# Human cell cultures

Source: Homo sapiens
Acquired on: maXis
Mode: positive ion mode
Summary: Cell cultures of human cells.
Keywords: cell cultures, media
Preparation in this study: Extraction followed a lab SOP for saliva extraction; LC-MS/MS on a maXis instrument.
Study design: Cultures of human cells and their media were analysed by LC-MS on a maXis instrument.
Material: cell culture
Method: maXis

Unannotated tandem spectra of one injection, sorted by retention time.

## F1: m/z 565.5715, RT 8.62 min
strong (>30%): 196.104 281.299 282.272 309.336 310.309 311.315 327.332
medium (5-30%): 133.084 165.923 166.106 191.179 259.242 283.269 299.297 328.338 410.913 527.539 548.513

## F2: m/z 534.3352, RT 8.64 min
strong (>30%): 282.281
medium (5-30%): 251.048 254.253 281.298 299.306 307.114 363.174 365.164 419.239 475.295 476.303
weak (<5%): 219.953 283.289 284.286 308.117 325.115 463.352 531.457

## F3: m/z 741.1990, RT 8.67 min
strong (>30%): 239.097 281.042 299.058 503.115
medium (5-30%): 137.099 184.067 207.020 226.042 299.026 300.064 301.069 326.940 341.010 356.095 359.029 361.011 369.130 429.105

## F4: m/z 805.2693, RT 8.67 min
strong (>30%): 184.074
medium (5-30%): 131.076 183.979 269.081 292.006 299.072 300.072 371.098 389.118 492.349 622.417 624.549 637.320 716.526 787.622 801.813 802.651 803.667

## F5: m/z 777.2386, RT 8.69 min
strong (>30%): 184.073 185.074 223.059 355.069 371.102 445.119 446.125 503.102 774.595
medium (5-30%): 244.172 297.086 351.871 359.027 372.102 373.110 505.109 773.619 774.649

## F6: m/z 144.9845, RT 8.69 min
strong (>30%): 121.966 131.960 144.981
medium (5-30%): 114.953
weak (<5%): 104.046

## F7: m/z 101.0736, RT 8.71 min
strong (>30%): 101.072
medium (5-30%): 98.518

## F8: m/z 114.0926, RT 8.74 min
strong (>30%): 114.094
medium (5-30%): 102.958

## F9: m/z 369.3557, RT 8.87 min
strong (>30%): 369.353
medium (5-30%): 79.062 111.119 127.146 139.078 147.116 161.132 203.180 218.199 229.184 233.221 259.234 259.261 274.262 285.006 287.269 349.282 353.347

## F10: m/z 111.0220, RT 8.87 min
strong (>30%): 99.516 100.510 108.517
medium (5-30%): 109.390

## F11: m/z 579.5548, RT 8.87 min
strong (>30%): 195.096 281.292 282.288 299.303 308.293 324.291 464.221 547.482 577.282
medium (5-30%): 323.294 325.300 341.325 342.318 344.011 507.463 576.481 577.200 577.399

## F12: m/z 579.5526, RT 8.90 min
strong (>30%): 282.281 296.254 299.303 324.294 579.549
medium (5-30%): 249.155 280.266 283.285 297.293 310.311 311.314 325.290 341.312 441.680 503.099 537.536 563.541 576.565

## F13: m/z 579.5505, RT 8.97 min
strong (>30%): 282.273 310.314 323.306 579.547
medium (5-30%): 279.290 280.257 283.275 284.281 295.284 296.255 299.314 309.315 324.233 324.306 325.317 327.345 576.339 577.456

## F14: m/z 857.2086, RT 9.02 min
strong (>30%): 225.057 855.205 857.208
medium (5-30%): 149.043 184.070 223.084 270.995 289.105 299.084 302.054 309.214 350.258 355.066 357.989 359.066 505.077 603.908 799.544

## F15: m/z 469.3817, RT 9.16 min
strong (>30%): 104.975 469.377
medium (5-30%): 190.904 288.166 295.144 427.188 431.206 467.219

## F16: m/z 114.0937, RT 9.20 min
strong (>30%): 114.091
medium (5-30%): 96.080 101.944

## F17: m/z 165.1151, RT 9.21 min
strong (>30%): 165.112
weak (<5%): 135.408

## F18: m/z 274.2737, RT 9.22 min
strong (>30%): 274.273
medium (5-30%): 256.272

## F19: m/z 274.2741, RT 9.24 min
strong (>30%): 274.271
medium (5-30%): 160.092 221.019 229.134 232.126 256.264 257.269 258.138

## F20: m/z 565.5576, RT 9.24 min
strong (>30%): 282.280 310.309 565.566
medium (5-30%): 169.087 258.287 281.296 283.263 284.286 288.263 299.303 308.298 309.323 311.314 327.341 562.443 563.560
weak (<5%): 302.185 559.393

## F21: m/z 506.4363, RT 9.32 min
strong (>30%): 183.209 201.165
medium (5-30%): 82.989 261.967 265.197 307.290 403.046 445.295 446.492 504.399 504.443
weak (<5%): 202.994

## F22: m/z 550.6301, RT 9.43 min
strong (>30%): 550.631
medium (5-30%): 101.072 201.050 233.124 281.133 296.288 313.303 355.162 447.323 483.198 492.339 495.283 529.467 531.495 547.499 548.060
weak (<5%): 546.072 548.502

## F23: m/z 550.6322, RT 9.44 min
strong (>30%): 550.628
medium (5-30%): 179.108 283.190 284.198 296.334 297.159 310.295 313.321 425.338 483.415 547.556
weak (<5%): 192.814 239.114 244.769 288.905 480.153 544.401 547.473

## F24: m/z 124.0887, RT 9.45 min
strong (>30%): 124.087
medium (5-30%): 123.085 123.966
weak (<5%): 124.126

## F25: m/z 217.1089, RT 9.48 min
strong (>30%): 217.105
medium (5-30%): 87.980 146.010 173.989 176.950

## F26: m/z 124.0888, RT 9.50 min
strong (>30%): 124.089
medium (5-30%): 123.092 123.968
weak (<5%): 124.042

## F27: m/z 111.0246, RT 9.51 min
strong (>30%): 88.003

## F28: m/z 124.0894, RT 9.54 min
strong (>30%): 124.089
medium (5-30%): 123.092
weak (<5%): 123.971 124.258 124.443

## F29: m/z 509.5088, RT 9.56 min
strong (>30%): 254.246 282.277
medium (5-30%): 226.217 253.264 255.256 271.270 281.295 283.281 299.306 310.300 507.323
weak (<5%): 225.228 227.219 243.237 254.206 284.277 310.340 447.308

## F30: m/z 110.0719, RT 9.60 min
strong (>30%): 110.069 110.096
